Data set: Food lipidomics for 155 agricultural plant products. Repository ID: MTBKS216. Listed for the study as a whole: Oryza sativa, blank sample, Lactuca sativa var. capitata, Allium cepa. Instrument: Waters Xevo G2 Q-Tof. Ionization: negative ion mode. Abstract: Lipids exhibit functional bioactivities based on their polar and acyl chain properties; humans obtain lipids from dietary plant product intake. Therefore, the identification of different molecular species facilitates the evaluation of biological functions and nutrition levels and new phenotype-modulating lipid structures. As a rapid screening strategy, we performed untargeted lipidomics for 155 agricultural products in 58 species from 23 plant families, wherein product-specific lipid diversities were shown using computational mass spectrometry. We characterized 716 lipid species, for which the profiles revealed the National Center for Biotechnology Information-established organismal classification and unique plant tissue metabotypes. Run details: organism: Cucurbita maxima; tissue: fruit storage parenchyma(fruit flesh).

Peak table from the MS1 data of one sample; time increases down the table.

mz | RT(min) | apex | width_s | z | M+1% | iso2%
219.841 | 0.78 | 4.3e2 | 3 | - | - | -
252.995 | 0.79 | 3.6e2 | 3 | - | - | -
320.718 | 0.79 | 4.3e2 | 9 | - | - | -
160.841 | 0.80 | 7.2e2 | 3 | - | - | -
182.918 | 0.80 | 4.1e2 | 3 | - | - | -
219.845 | 0.81 | 6.4e2 | 2 | - | - | -
136.865 | 0.81 | 3.0e2 | 5 | - | - | -
671.456 | 0.81 | 2.3e2 | 2 | - | - | -
206.975 | 0.81 | 4.3e2 | 3 | - | - | -
178.978 | 0.81 | 3.6e2 | 6 | - | - | -
313.060 | 0.81 | 2.2e2 | 4 | - | - | -
341.048 | 0.82 | 3.3e2 | 2 | - | - | -
106.040 | 0.82 | 3.6e2 | 1 | - | - | -
189.860 | 0.83 | 4.5e2 | 4 | - | - | -
182.923 | 0.83 | 4.0e2 | 3 | - | - | -
189.856 | 0.83 | 4.7e2 | 3 | - | - | -
318.718 | 0.83 | 2.4e2 | 2 | - | - | -
256.957 | 0.84 | 2.7e2 | 4 | - | - | -
146.936 | 0.84 | 5.9e2 | 1 | - | - | -
141.869 | 0.84 | 4.7e2 | 3 | - | - | -
180.837 | 0.84 | 7.0e2 | 2 | - | - | -
182.958 | 0.84 | 4.2e2 | 2 | - | - | -
110.040 | 0.84 | 2.7e2 | 1 | - | - | -
136.860 | 0.85 | 3.5e2 | 2 | - | - | -
322.715 | 0.86 | 4.0e2 | 2 | - | - | -
143.867 | 0.86 | 2.7e2 | 2 | - | - | -
137.030 | 0.88 | 3.0e2 | 2 | - | - | -
144.880 | 0.88 | 2.6e2 | 2 | - | - | -
252.999 | 0.89 | 2.5e2 | 2 | - | - | -
180.842 | 0.89 | 6.1e2 | 2 | - | - | -
132.868 | 0.89 | 6.5e2 | 7 | - | - | -
221.846 | 0.89 | 3.2e2 | 3 | - | - | -
232.764 | 0.90 | 2.5e2 | 2 | - | - | -
178.978 | 0.90 | 2.5e2 | 4 | - | - | -
187.857 | 0.91 | 4.7e2 | 2 | - | - | -
182.923 | 0.92 | 4.5e2 | 4 | - | - | -
341.048 | 0.92 | 3.2e2 | 1 | - | - | -
265.144 | 0.92 | 4.3e2 | 2 | - | - | -
322.715 | 0.92 | 3.8e2 | 2 | - | - | -
256.956 | 0.93 | 2.6e2 | 3 | - | - | -
671.466 | 0.94 | 3.3e2 | 3 | - | - | -
164.835 | 0.94 | 3.3e2 | 2 | - | - | -
341.049 | 0.94 | 2.4e2 | 1 | - | - | -
142.877 | 0.94 | 4.3e2 | 1 | - | - | -
187.862 | 0.95 | 7.2e2 | 3 | - | - | -
142.881 | 0.95 | 3.1e2 | 1 | - | - | -
143.871 | 0.95 | 3.1e2 | 2 | - | - | -
102.951 | 0.95 | 2.8e2 | 3 | - | - | -
265.141 | 0.96 | 2.9e2 | 3 | - | - | -
146.940 | 0.97 | 3.4e2 | 1 | - | - | -
182.920 | 0.97 | 4.4e2 | 6 | - | - | -
141.866 | 0.97 | 3.1e2 | 3 | - | - | -
143.866 | 0.98 | 2.5e2 | 2 | - | - | -
341.038 | 0.99 | 2.5e2 | 2 | - | - | -
320.718 | 1.00 | 4.4e2 | 3 | - | - | -
341.049 | 1.00 | 3.2e2 | 2 | - | - | -
142.879 | 1.01 | 4.4e2 | 2 | - | - | -
672.460 | 1.01 | 2.7e2 | 1 | - | - | -
102.949 | 1.01 | 2.4e2 | 1 | - | - | -
195.810 | 1.02 | 2.5e2 | 4 | - | - | -
180.924 | 1.03 | 4.3e2 | 2 | - | - | -
136.862 | 1.03 | 3.1e2 | 2 | - | - | -
144.882 | 1.03 | 2.4e2 | 2 | - | - | -
122.035 | 1.03 | 2.3e2 | 2 | - | - | -
197.808 | 1.04 | 3.9e2 | 3 | - | - | -
320.711 | 1.04 | 3.1e2 | 2 | - | - | -
162.840 | 1.04 | 7.4e2 | 7 | - | - | -
206.974 | 1.04 | 4.8e2 | 2 | - | - | -
138.066 | 1.04 | 2.4e2 | 1 | - | - | -
219.843 | 1.05 | 4.5e2 | 4 | - | - | -
221.844 | 1.05 | 4.4e2 | 3 | - | - | -
322.715 | 1.05 | 4.8e2 | 2 | - | - | -
106.043 | 1.05 | 3.4e2 | 2 | - | - | -
182.954 | 1.05 | 2.9e2 | 3 | - | - | -
256.954 | 1.06 | 2.5e2 | 4 | - | - | -
255.827 | 1.06 | 2.8e2 | 3 | - | - | -
146.937 | 1.07 | 2.9e2 | 2 | - | - | -
298.995 | 1.07 | 2.4e2 | 2 | - | - | -
341.054 | 1.07 | 3.0e2 | 3 | - | - | -
276.740 | 1.07 | 2.5e2 | 4 | - | - | -
137.011 | 1.08 | 2.2e2 | 2 | - | - | -
669.446 | 1.08 | 4.0e2 | 1 | - | - | -
178.976 | 1.08 | 2.5e2 | 1 | - | - | -
143.864 | 1.09 | 2.4e2 | 1 | - | - | -
168.887 | 1.10 | 2.9e2 | 3 | - | - | -
137.008 | 1.11 | 2.5e2 | 2 | - | - | -
160.844 | 1.11 | 5.1e2 | 3 | - | - | -
295.041 | 1.11 | 3.3e2 | 3 | - | - | -
320.708 | 1.11 | 2.6e2 | 2 | - | - | -
143.869 | 1.11 | 3.6e2 | 2 | - | - | -
277.182 | 1.12 | 3.0e2 | 3 | - | - | -
144.883 | 1.13 | 4.3e2 | 1 | - | - | -
221.847 | 1.13 | 4.2e2 | 5 | - | - | -
260.932 | 1.13 | 2.8e2 | 2 | - | - | -
102.949 | 1.13 | 2.7e2 | 2 | - | - | -
187.863 | 1.14 | 6.8e2 | 4 | - | - | -
320.715 | 1.14 | 3.3e2 | 3 | - | - | -
206.969 | 1.15 | 3.1e2 | 2 | - | - | -
143.866 | 1.16 | 2.7e2 | 3 | - | - | -
322.715 | 1.17 | 4.2e2 | 1 | - | - | -
341.050 | 1.17 | 3.0e2 | 4 | - | - | -
252.996 | 1.17 | 2.6e2 | 5 | - | - | -
123.057 | 1.18 | 2.7e2 | 2 | - | - | -
142.882 | 1.18 | 3.3e2 | 1 | - | - | -
178.980 | 1.18 | 2.9e2 | 6 | - | - | -
206.970 | 1.19 | 6.1e2 | 1 | - | - | -
106.041 | 1.19 | 2.6e2 | 2 | - | - | -
669.443 | 1.19 | 3.6e2 | 2 | - | - | -
199.801 | 1.19 | 2.5e2 | 3 | - | - | -
109.039 | 1.19 | 5.8e2 | 2 | - | - | -
178.975 | 1.19 | 3.0e2 | 2 | - | - | -
109.041 | 1.20 | 6.6e2 | 5 | - | - | -
180.923 | 1.20 | 5.6e2 | 2 | - | - | -
320.719 | 1.21 | 4.2e2 | 5 | - | - | -
189.856 | 1.21 | 5.0e2 | 5 | - | - | -
293.209 | 1.21 | 2.7e2 | 3 | - | - | -
182.839 | 1.21 | 3.1e2 | 2 | - | - | -
164.837 | 1.21 | 2.7e2 | 4 | - | - | -
164.834 | 1.22 | 4.3e2 | 2 | - | - | -
180.926 | 1.22 | 4.9e2 | 2 | - | - | -
199.807 | 1.22 | 2.4e2 | 3 | - | - | -
311.166 | 1.22 | 2.3e2 | 5 | - | - | -
136.862 | 1.22 | 2.2e2 | 3 | - | - | -
141.868 | 1.23 | 5.2e2 | 7 | - | - | -
318.720 | 1.23 | 2.4e2 | 3 | - | - | -
671.462 | 1.23 | 2.4e2 | 5 | - | - | -
137.007 | 1.23 | 2.4e2 | 2 | - | - | -
144.884 | 1.24 | 3.5e2 | 2 | - | - | -
182.919 | 1.24 | 2.8e2 | 2 | - | - | -
219.846 | 1.24 | 7.1e2 | 3 | - | - | -
669.455 | 1.25 | 4.1e2 | 4 | - | - | -
168.886 | 1.25 | 3.1e2 | 3 | - | - | -
206.976 | 1.25 | 4.3e2 | 4 | - | - | -
295.042 | 1.26 | 3.7e2 | 3 | - | - | -
206.971 | 1.26 | 4.4e2 | 4 | - | - | -
210.953 | 1.26 | 4.2e2 | 3 | - | - | -
324.711 | 1.26 | 2.8e2 | 4 | - | - | -
136.863 | 1.28 | 2.2e2 | 3 | - | - | -
214.882 | 1.28 | 2.3e2 | 3 | - | - | -
144.882 | 1.29 | 6.2e2 | 2 | - | - | -
137.008 | 1.29 | 3.5e2 | 1 | - | - | -
252.997 | 1.29 | 3.2e2 | 3 | - | - | -
197.808 | 1.29 | 5.0e2 | 3 | - | - | -
144.877 | 1.29 | 2.6e2 | 3 | - | - | -
180.839 | 1.30 | 7.6e2 | 3 | - | - | -
669.448 | 1.30 | 4.5e2 | 7 | - | - | -
136.860 | 1.30 | 2.6e2 | 3 | - | - | -
322.721 | 1.31 | 3.6e2 | 1 | - | - | -
106.040 | 1.31 | 2.7e2 | 2 | - | - | -
320.713 | 1.32 | 4.2e2 | 2 | - | - | -
113.001 | 1.32 | 2.6e2 | 1 | - | - | -
146.937 | 1.32 | 2.2e2 | 2 | - | - | -
134.866 | 1.34 | 5.5e2 | 2 | - | - | -
341.047 | 1.35 | 3.3e2 | 3 | - | - | -
187.861 | 1.36 | 7.6e2 | 13 | - | - | -
210.947 | 1.36 | 6.7e2 | 4 | - | - | -
141.870 | 1.36 | 5.3e2 | 4 | - | - | -
162.978 | 1.36 | 5.0e2 | 3 | - | - | -
562.316 | 1.36 | 3.3e2 | 3 | - | - | -
214.880 | 1.37 | 2.8e2 | 1 | - | - | -
132.869 | 1.37 | 5.0e2 | 2 | - | - | -
189.857 | 1.37 | 3.6e2 | 5 | - | - | -
164.835 | 1.39 | 2.6e2 | 4 | - | - | -
160.846 | 1.39 | 6.8e2 | 3 | - | - | -
197.809 | 1.39 | 4.4e2 | 1 | - | - | -
162.841 | 1.40 | 6.8e2 | 7 | - | - | -
303.942 | 1.40 | 3.1e2 | 2 | - | - | -
182.925 | 1.40 | 4.0e2 | 3 | - | - | -
562.310 | 1.41 | 3.5e2 | 2 | - | - | -
137.009 | 1.41 | 3.2e2 | 3 | - | - | -
474.256 | 1.41 | 2.6e2 | 4 | - | - | -
669.457 | 1.41 | 3.5e2 | 4 | - | - | -
474.262 | 1.42 | 2.6e2 | 2 | - | - | -
134.864 | 1.42 | 4.2e2 | 5 | - | - | -
143.864 | 1.42 | 3.7e2 | 4 | - | - | -
134.037 | 1.43 | 2.3e2 | 2 | - | - | -
293.182 | 1.43 | 3.7e2 | 1 | - | - | -
252.994 | 1.43 | 2.4e2 | 3 | - | - | -
182.920 | 1.44 | 4.5e2 | 2 | - | - | -
320.716 | 1.44 | 4.2e2 | 13 | - | - | -
124.050 | 1.44 | 2.3e2 | 2 | - | - | -
164.835 | 1.45 | 3.8e2 | 3 | - | - | -
671.469 | 1.45 | 3.5e2 | 2 | - | - | -
293.186 | 1.45 | 2.2e2 | 2 | - | - | -
189.859 | 1.46 | 3.5e2 | 2 | - | - | -
182.923 | 1.46 | 5.1e2 | 3 | - | - | -
180.926 | 1.46 | 4.8e2 | 4 | - | - | -
187.859 | 1.47 | 5.1e2 | 2 | - | - | -
180.921 | 1.48 | 5.6e2 | 1 | - | - | -
191.853 | 1.48 | 3.2e2 | 2 | - | - | -
341.054 | 1.48 | 3.2e2 | 3 | - | - | -
109.039 | 1.48 | 7.2e2 | 8 | - | - | -
187.863 | 1.49 | 4.4e2 | 3 | - | - | -
693.445 | 1.51 | 2.8e2 | 3 | - | - | -
142.880 | 1.51 | 2.7e2 | 3 | - | - | -
325.182 | 1.51 | 3.6e2 | 2 | - | - | -
210.950 | 1.51 | 4.6e2 | 3 | - | - | -
257.819 | 1.51 | 3.1e2 | 2 | - | - | -
723.374 | 1.51 | 2.6e2 | 3 | - | - | -
212.945 | 1.52 | 2.2e2 | 1 | - | - | -
252.999 | 1.52 | 3.2e2 | 5 | - | - | -
199.805 | 1.52 | 2.3e2 | 2 | - | - | -
142.883 | 1.53 | 3.6e2 | 1 | - | - | -
141.870 | 1.53 | 3.1e2 | 3 | - | - | -
144.880 | 1.53 | 3.0e2 | 3 | - | - | -
187.860 | 1.54 | 5.6e2 | 4 | - | - | -
197.808 | 1.54 | 3.5e2 | 4 | - | - | -
666.057 | 1.54 | 2.9e2 | 3 | - | - | -
195.813 | 1.54 | 6.5e2 | 2 | - | - | -
143.862 | 1.54 | 5.2e2 | 2 | - | - | -
318.718 | 1.55 | 2.7e2 | 1 | - | - | -
669.444 | 1.55 | 5.5e2 | 4 | - | - | -
182.919 | 1.55 | 4.6e2 | 3 | - | - | -
221.843 | 1.56 | 4.2e2 | 6 | - | - | -
143.866 | 1.56 | 3.3e2 | 3 | - | - | -
189.858 | 1.56 | 6.7e2 | 4 | - | - | -
134.865 | 1.56 | 4.7e2 | 4 | - | - | -
210.948 | 1.58 | 4.2e2 | 3 | - | - | -
483.273 | 1.58 | 3.5e2 | 2 | - | - | -
322.718 | 1.58 | 5.5e2 | 2 | - | - | -
666.057 | 1.58 | 5.3e2 | 3 | - | - | -
168.885 | 1.58 | 4.6e2 | 2 | - | - | -
210.953 | 1.59 | 5.1e2 | 2 | - | - | -
221.841 | 1.60 | 3.8e2 | 2 | - | - | -
195.812 | 1.60 | 3.0e2 | 1 | - | - | -
677.375 | 1.60 | 2.8e2 | 1 | - | - | -
182.837 | 1.60 | 2.8e2 | 2 | - | - | -
723.380 | 1.60 | 3.3e2 | 2 | - | - | -
146.940 | 1.60 | 2.2e2 | 3 | - | - | -
299.001 | 1.61 | 4.5e2 | 3 | - | - | -
141.867 | 1.61 | 3.4e2 | 2 | - | - | -
476.284 | 1.61 | 2.2e2 | 2 | - | - | -
144.884 | 1.61 | 2.6e2 | 2 | - | - | -
197.808 | 1.62 | 5.5e2 | 2 | - | - | -
182.920 | 1.62 | 3.5e2 | 2 | - | - | -
199.803 | 1.62 | 3.1e2 | 2 | - | - | -
252.994 | 1.62 | 3.1e2 | 2 | - | - | -
189.860 | 1.62 | 4.0e2 | 4 | - | - | -
194.086 | 1.63 | 2.8e2 | 2 | - | - | -
221.843 | 1.63 | 5.4e2 | 1 | - | - | -
180.918 | 1.63 | 4.5e2 | 1 | - | - | -
723.382 | 1.63 | 3.2e2 | 1 | - | - | -
669.436 | 1.64 | 5.8e2 | 2 | - | - | -
693.451 | 1.64 | 3.9e2 | 2 | - | - | -
106.040 | 1.64 | 3.4e2 | 1 | - | - | -
219.846 | 1.64 | 6.8e2 | 6 | - | - | -
669.452 | 1.64 | 3.7e2 | 2 | 1 | 57 | -
320.721 | 1.64 | 3.4e2 | 2 | - | - | -
223.842 | 1.64 | 2.8e2 | 2 | - | - | -
195.811 | 1.64 | 5.0e2 | 3 | - | - | -
320.716 | 1.64 | 3.3e2 | 6 | - | - | -
197.811 | 1.65 | 5.0e2 | 2 | - | - | -
206.974 | 1.65 | 2.5e2 | 3 | - | - | -
565.348 | 1.66 | 5.9e2 | 2 | - | - | -
666.055 | 1.66 | 2.9e2 | 2 | - | - | -
221.841 | 1.67 | 4.7e2 | 2 | - | - | -
485.283 | 1.67 | 2.4e2 | 2 | - | - | -
137.010 | 1.67 | 2.3e2 | 6 | - | - | -
324.709 | 1.67 | 3.2e2 | 2 | - | - | -
691.423 | 1.68 | 2.2e2 | 2 | - | - | -
197.807 | 1.68 | 5.6e2 | 1 | - | - | -
132.870 | 1.69 | 4.0e2 | 7 | - | - | -
123.057 | 1.69 | 2.2e2 | 2 | - | - | -
169.877 | 1.69 | 2.2e2 | 3 | - | - | -
178.980 | 1.69 | 2.2e2 | 2 | - | - | -
187.860 | 1.69 | 4.3e2 | 3 | - | - | -
564.326 | 1.70 | 6.2e2 | 2 | - | - | -
669.454 | 1.70 | 5.8e2 | 3 | - | - | -
210.950 | 1.70 | 3.9e2 | 5 | - | - | -
693.451 | 1.70 | 2.9e2 | 1 | - | - | -
483.269 | 1.71 | 6.7e2 | 3 | - | - | -
132.866 | 1.71 | 3.5e2 | 3 | - | - | -
182.840 | 1.71 | 3.3e2 | 2 | - | - | -
671.467 | 1.71 | 2.6e2 | 4 | - | - | -
477.274 | 1.71 | 2.5e2 | 3 | - | - | -
123.056 | 1.72 | 2.3e2 | 2 | - | - | -
1145.605 | 1.72 | 2.4e2 | 2 | - | - | -
109.042 | 1.72 | 6.9e2 | 5 | - | - | -
564.336 | 1.72 | 5.4e2 | 2 | - | - | -
255.822 | 1.72 | 3.4e2 | 2 | - | - | -
320.717 | 1.73 | 4.0e2 | 2 | - | - | -
257.821 | 1.73 | 2.6e2 | 5 | - | - | -
197.806 | 1.74 | 6.0e2 | 2 | - | - | -
195.809 | 1.74 | 3.9e2 | 3 | - | - | -
144.881 | 1.74 | 3.5e2 | 6 | - | - | -
691.432 | 1.75 | 3.2e2 | 4 | - | - | -
143.861 | 1.75 | 4.3e2 | 2 | - | - | -
221.846 | 1.75 | 3.2e2 | 2 | - | - | -
219.847 | 1.76 | 7.0e2 | 6 | - | - | -
256.959 | 1.76 | 2.4e2 | 2 | - | - | -
339.197 | 1.76 | 4.6e2 | 2 | - | - | -
134.866 | 1.76 | 3.1e2 | 4 | - | - | -
614.332 | 1.76 | 2.2e2 | 6 | - | - | -
597.309 | 1.77 | 6.2e2 | 5 | - | - | -
221.842 | 1.77 | 4.6e2 | 7 | - | - | -
189.858 | 1.77 | 3.4e2 | 6 | - | - | -
134.862 | 1.78 | 4.1e2 | 3 | - | - | -
182.925 | 1.78 | 2.7e2 | 7 | - | - | -
581.324 | 1.79 | 3.5e2 | 4 | - | - | -
137.010 | 1.80 | 2.9e2 | 6 | - | - | -
182.920 | 1.82 | 5.7e2 | 4 | - | - | -
320.719 | 1.83 | 3.4e2 | 2 | - | - | -
984.563 | 1.84 | 2.2e2 | 6 | - | - | -
671.463 | 1.84 | 3.8e2 | 3 | - | - | -
669.445 | 1.84 | 6.5e2 | 4 | - | - | -
107.024 | 1.84 | 3.5e2 | 3 | - | - | -
168.879 | 1.84 | 3.4e2 | 2 | - | - | -
134.866 | 1.84 | 3.3e2 | 3 | - | - | -
144.883 | 1.84 | 3.1e2 | 4 | - | - | -
322.716 | 1.86 | 5.3e2 | 3 | - | - | -
255.821 | 1.86 | 4.5e2 | 2 | - | - | -
983.549 | 1.86 | 4.2e2 | 3 | - | - | -
303.943 | 1.86 | 2.3e2 | 2 | - | - | -
142.882 | 1.87 | 4.7e2 | 2 | - | - | -
189.855 | 1.87 | 2.5e2 | 2 | - | - | -
986.567 | 1.87 | 2.2e2 | 2 | - | - | -
210.950 | 1.87 | 4.2e2 | 5 | - | - | -
683.399 | 1.87 | 3.4e2 | 2 | - | - | -
967.554 | 1.88 | 3.4e2 | 5 | - | - | -
221.843 | 1.88 | 6.0e2 | 5 | - | - | -
561.325 | 1.89 | 6.1e2 | 3 | - | - | -
1163.615 | 1.89 | 3.9e2 | 2 | - | - | -
206.970 | 1.89 | 2.5e2 | 2 | - | - | -
174.953 | 1.89 | 2.2e2 | 2 | - | - | -
453.284 | 1.90 | 6.5e2 | 4 | - | - | -
669.440 | 1.90 | 5.1e2 | 2 | - | - | -
683.397 | 1.90 | 3.8e2 | 1 | 1 | 21 | -
848.473 | 1.90 | 2.4e2 | 2 | - | - | -
671.450 | 1.90 | 4.3e2 | 2 | - | - | -
1148.637 | 1.90 | 2.7e2 | 2 | - | - | -
872.529 | 1.91 | 3.5e2 | 1 | - | - | -
107.026 | 1.91 | 2.4e2 | 2 | - | - | -
320.715 | 1.91 | 3.8e2 | 5 | - | - | -
223.841 | 1.91 | 3.7e2 | 1 | - | - | -
566.337 | 1.91 | 3.3e2 | 2 | - | - | -
886.497 | 1.91 | 2.4e2 | 1 | - | - | -
257.816 | 1.91 | 2.3e2 | 2 | - | - | -
219.851 | 1.92 | 5.2e2 | 2 | - | - | -
640.335 | 1.92 | 4.9e2 | 2 | - | - | -
134.865 | 1.92 | 3.8e2 | 3 | - | - | -
725.378 | 1.92 | 3.6e2 | 1 | - | - | -
1148.609 | 1.93 | 2.8e2 | 3 | - | - | -
261.893 | 1.93 | 2.7e2 | 2 | - | - | -
148.053 | 1.93 | 2.5e2 | 2 | - | - | -
143.867 | 1.93 | 2.4e2 | 2 | - | - | -
210.946 | 1.93 | 3.6e2 | 2 | - | - | -
136.052 | 1.93 | 2.5e2 | 2 | - | - | -
478.291 | 1.93 | 2.2e2 | 2 | - | - | -
669.449 | 1.94 | 5.5e2 | 3 | - | - | -
1131.612 | 1.94 | 2.4e2 | 4 | - | - | -
341.049 | 1.94 | 2.3e2 | 2 | - | - | -
189.859 | 1.94 | 4.3e2 | 4 | - | - | -
299.002 | 1.94 | 2.3e2 | 2 | - | - | -
672.477 | 1.94 | 2.2e2 | 1 | - | - | -
141.868 | 1.95 | 3.7e2 | 4 | - | - | -
109.041 | 1.95 | 7.1e2 | 3 | - | - | -
180.925 | 1.95 | 3.6e2 | 3 | - | - | -
1147.615 | 1.96 | 4.0e2 | 2 | - | - | -
252.994 | 1.96 | 3.4e2 | 3 | - | - | -
187.858 | 1.97 | 5.9e2 | 4 | - | - | -
199.803 | 1.97 | 3.3e2 | 11 | - | - | -
197.808 | 1.97 | 6.7e2 | 4 | - | - | -
540.335 | 1.97 | 4.6e2 | 2 | - | - | -
162.839 | 1.97 | 7.2e2 | 6 | - | - | -
142.885 | 1.97 | 3.9e2 | 1 | - | - | -
189.855 | 1.97 | 2.5e2 | 2 | - | - | -
985.550 | 1.98 | 2.2e2 | 3 | - | - | -
106.043 | 1.98 | 2.2e2 | 2 | - | - | -
143.868 | 1.98 | 3.1e2 | 3 | - | - | -
867.491 | 1.98 | 2.8e2 | 3 | - | - | -
693.458 | 1.98 | 2.7e2 | 2 | - | - | -
144.881 | 1.99 | 5.0e2 | 1 | - | - | -
669.458 | 1.99 | 6.4e2 | 2 | 1 | 33 | -
182.923 | 2.00 | 2.7e2 | 1 | - | - | -
322.718 | 2.00 | 4.3e2 | 3 | - | - | -
877.479 | 2.00 | 2.7e2 | 3 | - | - | -
182.836 | 2.00 | 2.3e2 | 2 | - | - | -
567.348 | 2.01 | 5.5e2 | 2 | - | - | -
969.579 | 2.02 | 4.3e2 | 5 | - | - | -
210.944 | 2.02 | 2.8e2 | 1 | - | - | -
169.879 | 2.02 | 2.4e2 | 3 | - | - | -
219.846 | 2.02 | 7.6e2 | 12 | - | - | -
164.839 | 2.02 | 4.7e2 | 2 | - | - | -
179.842 | 2.02 | 2.5e2 | 1 | - | - | -
187.864 | 2.02 | 3.9e2 | 2 | - | - | -
670.452 | 2.02 | 3.6e2 | 1 | - | - | -
672.441 | 2.02 | 2.7e2 | 2 | - | - | -
478.290 | 2.03 | 7.0e2 | 3 | - | - | -
970.592 | 2.03 | 3.1e2 | 3 | - | - | -
160.842 | 2.03 | 6.8e2 | 5 | - | - | -
671.466 | 2.03 | 4.4e2 | 4 | - | - | -
143.863 | 2.03 | 2.7e2 | 1 | - | - | -
134.865 | 2.04 | 3.7e2 | 3 | - | - | -
320.716 | 2.04 | 3.6e2 | 3 | - | - | -
986.575 | 2.04 | 3.3e2 | 5 | 1 | 91 | -
299.003 | 2.04 | 2.6e2 | 2 | - | - | -
567.357 | 2.04 | 2.2e2 | 2 | - | - | -
132.868 | 2.04 | 2.2e2 | 7 | - | - | -
984.581 | 2.05 | 2.9e2 | 2 | - | - | -
106.039 | 2.05 | 2.4e2 | 2 | - | - | -
